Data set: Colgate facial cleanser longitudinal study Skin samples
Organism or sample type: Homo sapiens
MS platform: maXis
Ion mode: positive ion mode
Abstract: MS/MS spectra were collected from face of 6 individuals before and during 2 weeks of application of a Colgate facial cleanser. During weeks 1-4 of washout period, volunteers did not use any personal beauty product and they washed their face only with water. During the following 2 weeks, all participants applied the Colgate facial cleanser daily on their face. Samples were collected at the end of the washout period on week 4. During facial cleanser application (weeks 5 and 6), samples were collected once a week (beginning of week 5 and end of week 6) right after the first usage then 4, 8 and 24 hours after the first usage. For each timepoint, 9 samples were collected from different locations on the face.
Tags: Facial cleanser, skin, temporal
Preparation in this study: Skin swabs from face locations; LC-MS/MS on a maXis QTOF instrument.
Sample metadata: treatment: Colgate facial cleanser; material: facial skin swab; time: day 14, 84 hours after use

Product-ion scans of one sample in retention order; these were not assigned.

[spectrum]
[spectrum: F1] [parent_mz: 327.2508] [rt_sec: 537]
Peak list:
93.073 <47>;
123.039 <24>;
237.094 <27>;
245.030 <35>;
245.159 <71>;
247.245 <43>;
247.990 <35>;
249.186 <45>;
283.164 <16>;
286.159 <46>;
307.151 <44>;
325.167 <100>;
325.201 <53>;
325.271 <33>;
327.248 <65>

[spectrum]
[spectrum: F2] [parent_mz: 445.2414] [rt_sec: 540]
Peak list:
123.082 <16>;
124.089 <17>;
149.126 <11>;
185.085 <10>;
193.156 <19>;
215.123 <11>;
228.030 <7>;
255.104 <13>;
267.161 <20>;
351.085 <6>;
367.152 <12>;
401.371 <3>;
431.087 <12>;
443.211 <10>;
443.324 <25>;
445.240 <100>

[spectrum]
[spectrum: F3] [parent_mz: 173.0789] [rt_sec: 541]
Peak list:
172.049 <21>;
172.130 <25>;
173.078 <100>;
173.114 <9>;
173.134 <5>

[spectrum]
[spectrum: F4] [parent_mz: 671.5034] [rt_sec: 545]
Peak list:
88.046 <6>;
117.089 <9>;
119.082 <7>;
153.089 <5>;
157.122 <5>;
175.135 <4>;
207.175 <7>;
233.176 <8>;
239.191 <6>;
245.164 <6>;
309.221 <4>;
370.348 <6>;
385.160 <4>;
399.229 <4>;
455.335 <7>;
527.379 <4>;
547.497 <6>;
612.461 <4>;
667.693 <4>;
668.437 <4>;
668.555 <4>;
671.505 <100>

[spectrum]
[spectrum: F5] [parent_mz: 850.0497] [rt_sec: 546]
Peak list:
117.090 <4>;
245.942 <3>;
299.922 <5>;
319.939 <4>;
328.964 <4>;
523.952 <3>;
543.955 <4>;
563.968 <3>;
583.979 <3>;
655.972 <4>;
675.983 <12>;
695.989 <3>;
808.002 <100>;
809.010 <18>;
850.048 <41>

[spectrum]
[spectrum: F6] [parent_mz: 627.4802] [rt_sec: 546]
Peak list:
81.029 <5>;
101.094 <9>;
115.075 <7>;
117.090 <9>;
157.120 <8>;
173.150 <19>;
175.133 <18>;
231.194 <14>;
233.186 <9>;
243.181 <6>;
289.236 <5>;
291.207 <6>;
292.226 <5>;
351.255 <5>;
392.176 <5>;
427.315 <7>;
427.389 <7>;
505.344 <5>;
527.398 <5>;
593.496 <7>;
625.467 <9>;
627.480 <100>

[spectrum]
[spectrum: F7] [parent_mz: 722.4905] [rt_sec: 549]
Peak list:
133.101 <4>;
153.084 <4>;
231.161 <5>;
287.172 <4>;
307.105 <8>;
309.218 <4>;
327.078 <24>;
328.081 <8>;
345.103 <5>;
383.143 <39>;
439.201 <37>;
440.202 <9>;
495.266 <41>;
496.273 <18>;
497.266 <6>;
551.337 <23>;
552.330 <14>;
607.388 <31>;
608.395 <18>;
663.450 <100>;
664.458 <50>;
685.440 <5>

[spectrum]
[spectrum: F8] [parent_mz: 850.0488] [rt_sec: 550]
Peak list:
233.176 <5>;
291.219 <3>;
319.938 <3>;
675.983 <5>;
808.002 <100>;
809.005 <13>;
850.052 <58>

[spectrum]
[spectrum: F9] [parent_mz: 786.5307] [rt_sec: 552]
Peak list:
124.086 <100>;
125.086 <15>;
128.074 <9>;
157.123 <11>;
175.146 <9>;
218.151 <11>;
277.216 <10>;
281.198 <14>;
291.217 <13>;
383.138 <21>;
384.132 <9>;
413.271 <9>;
427.188 <9>;
439.205 <21>;
495.266 <37>;
496.263 <14>;
551.317 <17>;
552.324 <11>;
607.378 <13>;
663.460 <82>;
664.466 <31>;
786.527 <16>

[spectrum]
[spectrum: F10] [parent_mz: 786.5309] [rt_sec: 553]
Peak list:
123.094 <10>;
124.085 <100>;
125.088 <16>;
215.167 <5>;
251.182 <5>;
291.210 <5>;
310.233 <6>;
327.062 <6>;
383.143 <12>;
439.198 <12>;
440.209 <11>;
495.267 <21>;
496.262 <13>;
551.323 <25>;
552.331 <10>;
607.391 <22>;
608.372 <5>;
608.422 <5>;
663.451 <60>;
664.462 <25>;
665.461 <9>;
786.535 <7>

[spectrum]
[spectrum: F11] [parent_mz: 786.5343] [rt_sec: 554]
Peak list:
117.090 <13>;
123.095 <10>;
124.085 <100>;
125.091 <33>;
128.074 <12>;
173.116 <14>;
291.213 <14>;
327.316 <10>;
383.136 <29>;
439.194 <44>;
473.294 <12>;
495.267 <51>;
496.254 <20>;
551.321 <22>;
552.330 <11>;
607.391 <20>;
608.394 <10>;
663.443 <95>;
664.454 <38>;
665.456 <10>;
760.544 <10>;
786.541 <13>

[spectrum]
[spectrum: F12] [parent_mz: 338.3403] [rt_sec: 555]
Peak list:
119.084 <51>;
123.118 <70>;
152.069 <73>;
163.153 <100>;
171.133 <70>;
184.170 <58>;
193.123 <79>;
201.070 <26>;
277.098 <56>;
281.247 <47>;
303.212 <93>;
321.313 <49>

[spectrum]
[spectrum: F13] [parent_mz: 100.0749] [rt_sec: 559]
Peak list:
99.057 <14>;
100.076 <100>;
100.112 <15>

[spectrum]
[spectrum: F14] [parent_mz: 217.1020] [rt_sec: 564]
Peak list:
135.067 <100>;
198.184 <91>

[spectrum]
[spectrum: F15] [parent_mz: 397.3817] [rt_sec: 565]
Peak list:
99.079 <26>;
149.134 <25>;
197.058 <15>;
241.190 <18>;
243.199 <18>;
249.257 <34>;
282.289 <16>;
285.255 <22>;
296.292 <19>;
299.169 <44>;
299.274 <26>;
361.248 <29>;
379.273 <23>;
395.380 <14>;
397.384 <100>

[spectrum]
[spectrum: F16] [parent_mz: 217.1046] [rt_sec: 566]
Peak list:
147.072 <16>;
173.049 <22>;
215.073 <10>;
217.103 <100>

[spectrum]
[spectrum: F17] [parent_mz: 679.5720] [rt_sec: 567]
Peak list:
98.072 <17>;
115.075 <27>;
117.091 <79>;
119.089 <15>;
127.145 <17>;
173.153 <83>;
175.133 <70>;
181.132 <15>;
184.990 <15>;
197.220 <14>;
233.174 <53>;
255.265 <100>;
256.270 <28>;
309.225 <15>;
313.307 <58>;
314.316 <13>;
365.143 <14>;
371.356 <33>;
381.130 <17>;
407.289 <26>;
499.456 <15>;
677.408 <29>

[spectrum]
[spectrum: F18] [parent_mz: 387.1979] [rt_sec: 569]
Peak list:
170.153 <16>;
188.086 <21>;
223.063 <13>;
251.101 <17>;
253.115 <9>;
289.213 <11>;
293.206 <4>;
326.137 <22>;
332.220 <13>;
341.190 <15>;
384.441 <9>;
385.251 <31>;
385.304 <6>;
387.203 <100>

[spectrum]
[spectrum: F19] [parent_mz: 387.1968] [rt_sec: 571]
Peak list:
149.130 <13>;
249.146 <13>;
251.007 <19>;
255.122 <27>;
329.008 <8>;
329.175 <15>;
339.342 <21>;
359.224 <11>;
368.228 <11>;
385.184 <6>;
385.231 <26>;
385.293 <31>;
387.202 <100>

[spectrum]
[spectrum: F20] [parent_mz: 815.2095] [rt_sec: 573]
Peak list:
225.043 <9>;
239.094 <14>;
240.093 <9>;
266.996 <6>;
281.052 <11>;
282.050 <7>;
285.016 <9>;
286.006 <7>;
299.061 <30>;
300.058 <9>;
301.063 <15>;
327.049 <7>;
355.068 <100>;
356.069 <32>;
357.067 <20>;
359.025 <12>;
373.084 <10>;
415.065 <6>;
429.090 <21>;
430.087 <11>;
503.100 <16>;
813.613 <10>

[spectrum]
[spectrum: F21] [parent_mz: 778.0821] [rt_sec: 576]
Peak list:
175.135 <25>;
203.124 <11>;
221.144 <11>;
233.177 <25>;
245.010 <13>;
265.010 <11>;
277.252 <11>;
280.140 <11>;
282.176 <11>;
299.050 <12>;
337.948 <11>;
429.285 <12>;
429.967 <12>;
449.946 <12>;
629.560 <11>;
669.961 <12>;
693.997 <100>;
696.026 <15>;
736.038 <34>;
736.281 <12>;
737.028 <15>;
778.081 <88>

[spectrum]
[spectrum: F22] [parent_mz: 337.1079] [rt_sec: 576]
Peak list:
184.179 <16>;
321.315 <17>;
335.202 <14>;
337.104 <100>

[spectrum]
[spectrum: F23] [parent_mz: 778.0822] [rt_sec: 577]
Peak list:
87.047 <9>;
117.090 <15>;
158.125 <13>;
161.973 <10>;
171.102 <11>;
233.174 <16>;
255.222 <10>;
256.973 <9>;
295.182 <12>;
409.951 <12>;
429.078 <9>;
449.955 <13>;
470.001 <12>;
471.405 <10>;
561.959 <9>;
693.250 <10>;
693.994 <100>;
694.997 <11>;
736.035 <45>;
774.572 <15>;
776.564 <12>;
778.093 <36>

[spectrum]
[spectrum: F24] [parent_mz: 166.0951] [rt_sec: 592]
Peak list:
126.069 <100>;
138.066 <74>;
139.109 <88>

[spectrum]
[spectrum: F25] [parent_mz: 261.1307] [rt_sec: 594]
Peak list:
80.949 <18>;
160.089 <18>;
178.845 <15>;
234.095 <16>;
261.131 <100>

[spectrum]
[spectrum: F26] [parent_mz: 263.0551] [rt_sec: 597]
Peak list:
121.968 <34>;
138.994 <10>;
144.982 <30>;
145.975 <18>;
146.982 <8>;
162.997 <19>;
164.984 <19>;
171.122 <11>;
179.998 <12>;
181.001 <81>;
182.997 <18>;
191.174 <8>;
191.992 <11>;
198.876 <13>;
203.852 <5>;
204.018 <100>;
204.197 <3>;
206.021 <20>;
222.033 <14>;
263.059 <49>

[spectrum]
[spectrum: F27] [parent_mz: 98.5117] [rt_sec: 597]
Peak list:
78.998 <12>;
87.003 <100>;
88.954 <6>;
90.948 <8>;
92.947 <9>;
96.005 <26>;
97.010 <56>

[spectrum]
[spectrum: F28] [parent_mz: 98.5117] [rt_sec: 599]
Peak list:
86.005 <15>;
87.004 <100>;
88.002 <10>;
90.944 <16>;
96.006 <23>;
97.008 <16>

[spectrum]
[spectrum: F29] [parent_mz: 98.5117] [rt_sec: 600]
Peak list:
87.003 <100>;
90.934 <8>;
96.011 <13>;
97.009 <17>

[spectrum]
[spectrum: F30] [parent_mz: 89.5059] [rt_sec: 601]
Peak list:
77.997 <6>;
87.003 <100>
